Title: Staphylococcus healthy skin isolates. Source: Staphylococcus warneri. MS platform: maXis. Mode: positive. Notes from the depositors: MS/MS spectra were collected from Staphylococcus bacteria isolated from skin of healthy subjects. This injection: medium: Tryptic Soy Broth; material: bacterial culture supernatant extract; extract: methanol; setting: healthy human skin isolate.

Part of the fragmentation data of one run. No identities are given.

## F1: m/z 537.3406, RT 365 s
peaks <- data.frame(mass_to_charge = c(149.969, 186.096, 200.140, 339.100, 365.002, 385.201, 401.159, 426.313, 513.194, 537.338),
  rel = c(6, 9, 7, 8, 6, 8, 11, 13, 9, 100))

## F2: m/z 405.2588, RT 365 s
peaks <- data.frame(mass_to_charge = c(182.107, 239.128, 246.896, 309.241, 321.110, 322.878, 327.279, 354.202, 383.101, 405.261),
  rel = c(10, 11, 13, 11, 8, 8, 8, 12, 6, 100))

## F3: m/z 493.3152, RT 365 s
peaks <- data.frame(mass_to_charge = c(133.093, 219.102, 285.108, 296.206, 299.158, 300.160, 300.994, 303.100, 332.182, 493.317),
  rel = c(9, 11, 10, 10, 11, 13, 7, 8, 11, 100))

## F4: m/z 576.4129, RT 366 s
peaks <- data.frame(mass_to_charge = c(121.067, 220.058, 277.218, 295.091, 299.161, 300.160, 317.176, 318.158, 560.193, 576.407),
  rel = c(17, 11, 11, 11, 100, 13, 26, 11, 12, 24))

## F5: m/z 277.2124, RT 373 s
peaks <- data.frame(mass_to_charge = c(231.212, 233.128, 249.233, 258.095, 277.214),
  rel = c(9, 5, 5, 5, 100))

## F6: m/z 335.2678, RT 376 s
peaks <- data.frame(mass_to_charge = c(163.132, 164.937, 178.143, 191.154, 219.167, 317.263, 318.270, 332.126, 333.182, 335.270),
  rel = c(8, 6, 12, 12, 10, 27, 10, 8, 7, 100))

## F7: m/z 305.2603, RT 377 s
peaks <- data.frame(mass_to_charge = c(169.015, 260.845, 288.241),
  rel = c(42, 27, 100))

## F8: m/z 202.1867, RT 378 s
peaks <- data.frame(mass_to_charge = c(123.114, 164.916),
  rel = c(18, 100))

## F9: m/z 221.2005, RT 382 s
peaks <- data.frame(mass_to_charge = c(109.100, 137.923, 216.000, 221.198),
  rel = c(15, 8, 10, 100))

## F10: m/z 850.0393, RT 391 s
peaks <- data.frame(mass_to_charge = c(227.939, 345.216, 432.948, 438.960, 538.585, 543.968, 807.900, 808.005, 808.999, 850.046),
  rel = c(12, 11, 11, 11, 13, 12, 10, 100, 55, 58))

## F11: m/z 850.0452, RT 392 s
peaks <- data.frame(mass_to_charge = c(245.941, 299.929, 519.131, 675.980, 765.943, 808.004, 808.976, 809.024, 809.065, 850.045),
  rel = c(9, 9, 10, 16, 10, 100, 9, 12, 9, 39))

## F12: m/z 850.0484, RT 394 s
peaks <- data.frame(mass_to_charge = c(287.998, 317.942, 459.144, 563.954, 675.958, 677.008, 807.914, 808.002, 809.012, 850.040),
  rel = c(12, 11, 11, 18, 18, 12, 18, 100, 28, 41))

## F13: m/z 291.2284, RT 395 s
peaks <- data.frame(mass_to_charge = c(101.062, 167.144, 235.094, 271.080, 291.229),
  rel = c(10, 12, 8, 3, 100))

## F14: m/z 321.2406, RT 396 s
peaks <- data.frame(mass_to_charge = c(205.076, 233.092, 273.147, 284.265, 299.080, 321.244),
  rel = c(10, 10, 7, 8, 10, 100))

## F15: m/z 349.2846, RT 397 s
peaks <- data.frame(mass_to_charge = c(304.274, 322.891, 331.216, 331.265, 332.251, 332.282, 347.182, 349.287),
  rel = c(5, 5, 10, 28, 13, 36, 9, 100))

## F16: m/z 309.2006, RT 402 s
peaks <- data.frame(mass_to_charge = c(221.125, 249.177, 250.178, 265.245, 274.089, 307.220, 309.199),
  rel = c(7, 8, 9, 7, 10, 7, 100))

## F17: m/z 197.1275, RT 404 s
peaks <- data.frame(mass_to_charge = c(141.142, 169.132, 170.947, 180.098, 190.992, 197.131),
  rel = c(7, 9, 8, 8, 7, 100))

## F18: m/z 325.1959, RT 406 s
peaks <- data.frame(mass_to_charge = c(164.930, 185.151, 203.142, 258.939, 267.260, 285.240, 303.274, 308.277, 323.250, 325.194),
  rel = c(4, 3, 3, 4, 4, 3, 3, 4, 14, 100))

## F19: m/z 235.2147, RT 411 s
peaks <- data.frame(mass_to_charge = c(130.042, 134.115, 175.099, 179.109, 230.925, 235.216),
  rel = c(10, 9, 3, 10, 8, 100))

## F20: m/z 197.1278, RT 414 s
peaks <- data.frame(mass_to_charge = c(196.079, 197.076, 197.128, 197.359),
  rel = c(14, 19, 100, 4))

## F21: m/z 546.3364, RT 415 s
peaks <- data.frame(mass_to_charge = c(242.289, 263.046, 319.105, 375.172, 376.172, 431.234, 432.256, 487.301, 488.313, 505.318),
  rel = c(15, 76, 44, 100, 28, 47, 21, 93, 30, 14))

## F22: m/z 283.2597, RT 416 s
peaks <- data.frame(mass_to_charge = c(91.050, 99.083, 111.082, 111.114, 151.146, 207.106, 207.208, 241.882, 255.771, 265.242),
  rel = c(78, 100, 67, 71, 88, 27, 44, 80, 27, 52))

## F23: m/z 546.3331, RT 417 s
peaks <- data.frame(mass_to_charge = c(263.042, 319.108, 375.076, 375.165, 376.182, 431.243, 487.225, 487.293, 488.302, 489.330),
  rel = c(39, 24, 15, 75, 32, 18, 16, 100, 25, 14))

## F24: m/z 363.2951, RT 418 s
peaks <- data.frame(mass_to_charge = c(165.881, 211.057, 225.089, 230.128, 267.042, 317.293, 344.291, 345.209, 345.293, 346.289),
  rel = c(24, 19, 22, 28, 18, 58, 27, 26, 100, 38))

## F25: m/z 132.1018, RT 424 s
peaks <- data.frame(mass_to_charge = c(86.059, 86.097, 87.097, 116.074, 132.099),
  rel = c(21, 78, 13, 5, 100))

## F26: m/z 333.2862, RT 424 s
peaks <- data.frame(mass_to_charge = c(151.092, 266.852, 311.910, 331.213, 333.287),
  rel = c(9, 6, 12, 12, 100))

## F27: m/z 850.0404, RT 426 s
peaks <- data.frame(mass_to_charge = c(245.947, 248.889, 460.996, 543.970, 564.003, 614.936, 675.967, 807.995, 808.984, 850.052),
  rel = c(15, 14, 14, 14, 13, 15, 14, 100, 28, 70))

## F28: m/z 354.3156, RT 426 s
peaks <- data.frame(mass_to_charge = c(131.085, 142.952, 230.138, 233.094, 267.254, 313.303, 331.300, 332.298, 333.311, 338.183),
  rel = c(31, 44, 42, 40, 33, 96, 100, 37, 31, 45))

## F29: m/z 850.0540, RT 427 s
peaks <- data.frame(mass_to_charge = c(250.862, 320.974, 432.949, 521.147, 563.957, 655.973, 676.009, 808.002, 809.007, 850.053),
  rel = c(9, 8, 8, 8, 7, 9, 9, 100, 20, 35))

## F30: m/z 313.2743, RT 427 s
peaks <- data.frame(mass_to_charge = c(85.066, 185.069, 231.217, 239.157, 240.237, 257.230, 257.253),
  rel = c(70, 64, 51, 49, 100, 68, 57))

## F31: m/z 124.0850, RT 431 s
peaks <- data.frame(mass_to_charge = c(123.091, 124.009, 124.044, 124.086),
  rel = c(13, 8, 15, 100))

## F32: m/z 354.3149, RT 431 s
peaks <- data.frame(mass_to_charge = c(76.995, 171.160, 235.138, 295.151, 331.303, 332.295, 338.347, 338.370, 352.249, 354.317),
  rel = c(43, 28, 25, 32, 79, 40, 33, 32, 62, 100))

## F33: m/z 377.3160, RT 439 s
peaks <- data.frame(mass_to_charge = c(123.096, 165.908, 193.048, 243.084, 317.289, 331.301, 332.767, 343.209, 359.305, 377.318),
  rel = c(39, 15, 12, 13, 14, 10, 7, 12, 100, 83))

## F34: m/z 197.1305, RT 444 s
peaks <- data.frame(mass_to_charge = c(80.936, 149.108, 169.131, 180.157),
  rel = c(54, 25, 100, 64))

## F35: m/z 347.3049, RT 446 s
peaks <- data.frame(mass_to_charge = c(123.094, 129.049, 191.161, 305.816, 317.129, 327.285, 347.302),
  rel = c(11, 7, 10, 9, 6, 7, 100))

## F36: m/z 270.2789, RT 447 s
peaks <- data.frame(mass_to_charge = c(118.970, 171.042, 211.145, 247.235, 270.275),
  rel = c(11, 8, 15, 6, 100))

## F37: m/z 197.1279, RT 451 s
peaks <- data.frame(mass_to_charge = c(91.058, 155.080, 194.080, 197.132),
  rel = c(13, 11, 5, 100))

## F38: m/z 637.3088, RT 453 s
peaks <- data.frame(mass_to_charge = c(82.946, 189.155, 232.066, 239.051, 345.269, 359.215, 393.058, 525.183, 581.240, 582.243),
  rel = c(17, 19, 13, 16, 12, 12, 25, 21, 100, 24))

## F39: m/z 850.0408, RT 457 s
peaks <- data.frame(mass_to_charge = c(227.931, 243.936, 563.953, 616.349, 675.934, 675.986, 807.998, 808.978, 809.016, 810.018),
  rel = c(16, 9, 13, 10, 13, 38, 100, 15, 23, 10))

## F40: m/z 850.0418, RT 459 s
peaks <- data.frame(mass_to_charge = c(295.205, 299.931, 317.941, 331.214, 359.961, 441.033, 675.999, 808.001, 809.000, 850.044),
  rel = c(17, 14, 15, 21, 11, 11, 16, 100, 20, 40))

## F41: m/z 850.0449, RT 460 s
peaks <- data.frame(mass_to_charge = c(228.909, 232.925, 246.931, 359.940, 635.958, 675.984, 807.904, 807.990, 809.000, 850.045),
  rel = c(18, 19, 14, 16, 15, 28, 12, 100, 32, 57))

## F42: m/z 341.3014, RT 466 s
peaks <- data.frame(mass_to_charge = c(137.054, 240.075, 267.117, 284.279, 323.266, 339.342, 341.296),
  rel = c(12, 11, 16, 19, 20, 15, 100))

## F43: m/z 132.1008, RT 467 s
peaks <- data.frame(mass_to_charge = c(86.088, 132.103),
  rel = c(21, 100))

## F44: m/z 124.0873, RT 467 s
peaks <- data.frame(mass_to_charge = c(102.954, 124.086),
  rel = c(13, 100))

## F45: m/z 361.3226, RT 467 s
peaks <- data.frame(mass_to_charge = c(123.127, 168.896, 209.063, 267.271, 268.273, 273.233, 341.236, 357.897, 361.319),
  rel = c(4, 8, 9, 11, 10, 8, 9, 8, 100))

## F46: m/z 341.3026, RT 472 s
peaks <- data.frame(mass_to_charge = c(125.130, 187.995, 201.092, 210.145, 325.322, 341.300),
  rel = c(6, 7, 9, 11, 6, 100))

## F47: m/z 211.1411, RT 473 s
peaks <- data.frame(mass_to_charge = c(98.060, 184.144, 211.139),
  rel = c(10, 14, 100))

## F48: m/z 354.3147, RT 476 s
peaks <- data.frame(mass_to_charge = c(97.081, 129.111, 171.137, 251.071, 251.267, 253.174, 331.303, 332.313, 333.293, 354.316),
  rel = c(17, 23, 22, 20, 24, 20, 60, 28, 20, 100))

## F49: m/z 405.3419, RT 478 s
peaks <- data.frame(mass_to_charge = c(130.841, 208.996, 237.003, 274.906, 347.281, 359.341, 387.315, 388.300, 388.333, 389.352),
  rel = c(24, 34, 34, 21, 29, 47, 73, 53, 100, 27))

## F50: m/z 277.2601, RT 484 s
peaks <- data.frame(mass_to_charge = c(107.963, 123.099, 159.121, 233.133, 277.262),
  rel = c(6, 2, 9, 8, 100))

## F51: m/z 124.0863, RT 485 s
peaks <- data.frame(mass_to_charge = c(123.049, 123.071, 123.096, 124.049, 124.088),
  rel = c(9, 7, 9, 15, 100))

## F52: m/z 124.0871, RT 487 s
peaks <- data.frame(mass_to_charge = c(123.044, 124.035, 124.055, 124.089),
  rel = c(4, 17, 8, 100))

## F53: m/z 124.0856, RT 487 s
peaks <- data.frame(mass_to_charge = c(123.080, 123.094, 124.085),
  rel = c(4, 10, 100))

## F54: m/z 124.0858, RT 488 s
peaks <- data.frame(mass_to_charge = c(123.088, 123.968, 124.007, 124.037, 124.089),
  rel = c(9, 6, 9, 11, 100))

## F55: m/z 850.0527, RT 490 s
peaks <- data.frame(mass_to_charge = c(175.989, 282.098, 288.823, 417.340, 451.970, 456.963, 564.885, 675.959, 808.000, 809.000),
  rel = c(9, 12, 8, 9, 10, 10, 9, 13, 100, 23))

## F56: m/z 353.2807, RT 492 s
peaks <- data.frame(mass_to_charge = c(117.072, 163.146, 222.056, 235.075, 291.189, 331.302, 351.110, 351.157, 351.245, 351.304),
  rel = c(56, 44, 100, 60, 59, 94, 40, 41, 37, 37))

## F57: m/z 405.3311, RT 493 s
peaks <- data.frame(mass_to_charge = c(121.101, 175.135, 331.123, 351.120, 403.319, 405.333),
  rel = c(6, 9, 10, 9, 9, 100))

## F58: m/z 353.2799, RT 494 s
peaks <- data.frame(mass_to_charge = c(95.008, 180.866, 195.101, 195.122, 196.870, 231.137, 304.004, 313.298, 331.317, 350.314),
  rel = c(65, 68, 81, 66, 48, 48, 42, 100, 97, 85))

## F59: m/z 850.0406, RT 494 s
peaks <- data.frame(mass_to_charge = c(238.939, 328.973, 543.954, 563.957, 564.978, 675.986, 807.856, 807.995, 809.000, 850.049),
  rel = c(9, 10, 11, 10, 9, 11, 9, 100, 29, 45))

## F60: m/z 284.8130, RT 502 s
peaks <- data.frame(mass_to_charge = c(171.014, 173.160, 212.135, 215.201, 233.901, 244.839, 261.897, 283.125),
  rel = c(100, 33, 50, 43, 40, 53, 42, 37))

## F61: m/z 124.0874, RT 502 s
peaks <- data.frame(mass_to_charge = c(122.680, 123.090, 124.037, 124.089),
  rel = c(3, 9, 14, 100))

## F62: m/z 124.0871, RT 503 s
peaks <- data.frame(mass_to_charge = c(124.045, 124.068, 124.089),
  rel = c(2, 14, 100))

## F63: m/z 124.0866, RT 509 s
peaks <- data.frame(mass_to_charge = c(123.093, 124.054, 124.087, 124.266),
  rel = c(21, 12, 100, 2))

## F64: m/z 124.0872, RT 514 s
peaks <- data.frame(mass_to_charge = c(123.085, 124.040, 124.086, 124.190),
  rel = c(11, 7, 100, 4))

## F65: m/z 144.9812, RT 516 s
peaks <- data.frame(mass_to_charge = c(118.141, 121.967, 144.980),
  rel = c(7, 100, 81))

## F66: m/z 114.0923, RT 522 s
peaks <- data.frame(mass_to_charge = c(114.056, 114.090),
  rel = c(14, 100))

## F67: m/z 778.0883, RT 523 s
peaks <- data.frame(mass_to_charge = c(117.082, 117.094, 175.136, 233.177, 355.077, 562.002, 693.997, 694.992, 736.049, 778.087),
  rel = c(19, 19, 20, 29, 17, 21, 100, 31, 44, 50))

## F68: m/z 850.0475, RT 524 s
peaks <- data.frame(mass_to_charge = c(474.684, 655.980, 675.950, 676.001, 807.906, 808.004, 808.930, 809.003, 810.001, 850.052),
  rel = c(8, 20, 14, 17, 12, 100, 8, 25, 14, 39))

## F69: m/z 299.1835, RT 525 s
peaks <- data.frame(mass_to_charge = c(172.163, 195.104, 227.146, 257.246, 283.125, 299.180),
  rel = c(16, 5, 21, 20, 16, 100))

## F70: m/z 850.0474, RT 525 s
peaks <- data.frame(mass_to_charge = c(175.996, 254.970, 299.935, 319.932, 359.982, 671.003, 675.991, 807.993, 808.995, 850.053),
  rel = c(9, 11, 10, 11, 7, 7, 9, 100, 38, 33))

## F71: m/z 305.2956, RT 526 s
peaks <- data.frame(mass_to_charge = c(87.050, 123.083, 184.883, 190.054, 216.105, 245.130, 263.248, 305.296),
  rel = c(16, 14, 19, 11, 11, 15, 10, 100))

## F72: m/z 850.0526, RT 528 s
peaks <- data.frame(mass_to_charge = c(197.140, 267.016, 304.925, 368.953, 675.990, 677.973, 687.036, 807.998, 809.010, 850.046),
  rel = c(13, 11, 12, 12, 16, 12, 12, 100, 35, 53))

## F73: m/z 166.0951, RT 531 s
peaks <- data.frame(mass_to_charge = c(84.045, 85.886, 149.054, 166.094),
  rel = c(10, 5, 2, 100))

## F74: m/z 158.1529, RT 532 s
peaks <- data.frame(mass_to_charge = c(102.094, 158.152),
  rel = c(13, 100))

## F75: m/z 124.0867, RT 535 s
peaks <- data.frame(mass_to_charge = c(123.090, 123.969, 124.060, 124.086),
  rel = c(6, 10, 8, 100))

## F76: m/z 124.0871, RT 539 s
peaks <- data.frame(mass_to_charge = c(123.097, 123.963, 124.087),
  rel = c(14, 6, 100))

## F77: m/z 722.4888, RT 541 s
peaks <- data.frame(mass_to_charge = c(327.076, 383.140, 439.201, 495.262, 496.269, 551.324, 552.331, 607.389, 663.453, 664.457),
  rel = c(20, 28, 39, 53, 18, 43, 19, 38, 100, 48))

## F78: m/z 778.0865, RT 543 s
peaks <- data.frame(mass_to_charge = c(118.083, 233.172, 439.200, 495.261, 561.972, 663.458, 693.921, 693.996, 694.990, 778.095),
  rel = c(25, 29, 41, 46, 31, 69, 37, 100, 32, 53))

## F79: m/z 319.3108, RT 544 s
peaks <- data.frame(mass_to_charge = c(123.084, 221.007, 241.111, 265.087, 319.308),
  rel = c(11, 12, 11, 14, 100))

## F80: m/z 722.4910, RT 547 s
peaks <- data.frame(mass_to_charge = c(327.079, 383.127, 439.197, 495.262, 551.326, 607.393, 663.460, 664.457, 665.447, 685.428),
  rel = c(33, 21, 53, 79, 24, 40, 100, 37, 20, 44))

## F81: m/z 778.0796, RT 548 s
peaks <- data.frame(mass_to_charge = c(329.980, 355.073, 359.012, 429.951, 523.927, 541.956, 693.988, 694.965, 695.014, 778.080),
  rel = c(26, 29, 28, 44, 24, 24, 100, 26, 24, 51))

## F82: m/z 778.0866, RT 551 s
peaks <- data.frame(mass_to_charge = c(327.978, 355.079, 373.081, 609.068, 693.992, 694.955, 694.993, 696.005, 736.038, 778.078),
  rel = c(15, 17, 14, 13, 100, 19, 15, 13, 35, 32))

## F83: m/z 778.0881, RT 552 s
peaks <- data.frame(mass_to_charge = c(162.964, 233.173, 244.918, 265.023, 285.005, 561.975, 693.997, 694.942, 694.977, 736.013),
  rel = c(15, 15, 13, 17, 17, 13, 100, 16, 16, 26))

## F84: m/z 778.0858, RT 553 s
peaks <- data.frame(mass_to_charge = c(182.875, 281.052, 429.923, 541.985, 561.979, 668.959, 693.990, 694.953, 695.007, 736.040),
  rel = c(16, 16, 18, 24, 61, 18, 100, 21, 22, 39))

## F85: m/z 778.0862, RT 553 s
peaks <- data.frame(mass_to_charge = c(269.134, 281.051, 317.757, 387.017, 429.948, 449.952, 693.929, 693.990, 736.062, 778.086),
  rel = c(22, 26, 20, 19, 28, 22, 30, 100, 23, 33))

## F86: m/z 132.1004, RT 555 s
peaks <- data.frame(mass_to_charge = c(86.098, 132.098),
  rel = c(30, 100))

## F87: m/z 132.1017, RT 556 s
peaks <- data.frame(mass_to_charge = c(86.096, 132.102),
  rel = c(20, 100))

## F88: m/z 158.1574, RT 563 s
peaks <- data.frame(mass_to_charge = c(135.973),
  rel = c(100))

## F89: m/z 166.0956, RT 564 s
peaks <- data.frame(mass_to_charge = c(149.071, 166.094),
  rel = c(10, 100))

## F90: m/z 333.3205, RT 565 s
peaks <- data.frame(mass_to_charge = c(166.097, 227.112, 255.125, 273.100, 313.251, 315.053, 315.185, 318.296, 331.211),
  rel = c(70, 58, 88, 86, 68, 47, 64, 54, 100))

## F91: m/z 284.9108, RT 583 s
peaks <- data.frame(mass_to_charge = c(99.042, 174.858, 183.118, 202.859, 245.854, 261.897, 262.899, 279.902, 280.905, 281.885),
  rel = c(20, 19, 24, 16, 16, 100, 23, 64, 49, 20))

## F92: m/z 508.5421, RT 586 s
peaks <- data.frame(mass_to_charge = c(183.214, 211.144, 253.255, 254.212, 254.243, 282.266, 283.281, 299.301, 299.318, 508.536),
  rel = c(13, 6, 7, 6, 10, 8, 11, 6, 6, 100))

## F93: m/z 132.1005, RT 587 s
peaks <- data.frame(mass_to_charge = c(86.093, 87.101, 121.961),
  rel = c(100, 66, 74))

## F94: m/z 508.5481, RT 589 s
peaks <- data.frame(mass_to_charge = c(133.088, 209.048, 212.151, 226.206, 255.181, 256.260, 268.302, 282.284, 284.292, 508.542),
  rel = c(6, 5, 6, 7, 7, 9, 8, 14, 9, 100))

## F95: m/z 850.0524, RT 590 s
peaks <- data.frame(mass_to_charge = c(268.000, 447.295, 503.935, 807.393, 807.863, 807.977, 808.002, 808.995, 846.571, 850.042),
  rel = c(15, 14, 13, 14, 14, 100, 95, 38, 13, 93))

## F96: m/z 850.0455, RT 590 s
peaks <- data.frame(mass_to_charge = c(173.992, 175.991, 248.913, 299.937, 319.934, 563.969, 675.968, 676.005, 808.010, 808.998),
  rel = c(8, 7, 8, 11, 7, 10, 7, 8, 100, 8))

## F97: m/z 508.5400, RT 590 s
peaks <- data.frame(mass_to_charge = c(157.097, 183.211, 242.274, 254.239, 255.252, 257.256, 277.894, 299.308, 385.116, 508.534),
  rel = c(9, 7, 5, 11, 6, 7, 6, 5, 6, 100))

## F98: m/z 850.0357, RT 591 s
peaks <- data.frame(mass_to_charge = c(228.910, 259.947, 373.069, 448.032, 543.955, 808.005, 808.994, 809.055, 810.008, 850.030),
  rel = c(15, 16, 21, 16, 17, 100, 28, 19, 15, 20))

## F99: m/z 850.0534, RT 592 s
peaks <- data.frame(mass_to_charge = c(223.048, 244.896, 322.983, 439.978, 459.991, 675.987, 807.555, 808.001, 809.013, 850.058),
  rel = c(9, 12, 9, 10, 9, 14, 10, 100, 12, 67))

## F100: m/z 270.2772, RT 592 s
peaks <- data.frame(mass_to_charge = c(167.110, 270.278),
  rel = c(11, 100))

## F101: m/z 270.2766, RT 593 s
peaks <- data.frame(mass_to_charge = c(181.072, 270.280),
  rel = c(8, 100))

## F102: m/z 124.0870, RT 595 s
peaks <- data.frame(mass_to_charge = c(123.088, 123.965, 124.056, 124.087),
  rel = c(11, 12, 6, 100))

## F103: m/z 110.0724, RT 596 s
peaks <- data.frame(mass_to_charge = c(109.079, 110.071),
  rel = c(9, 100))
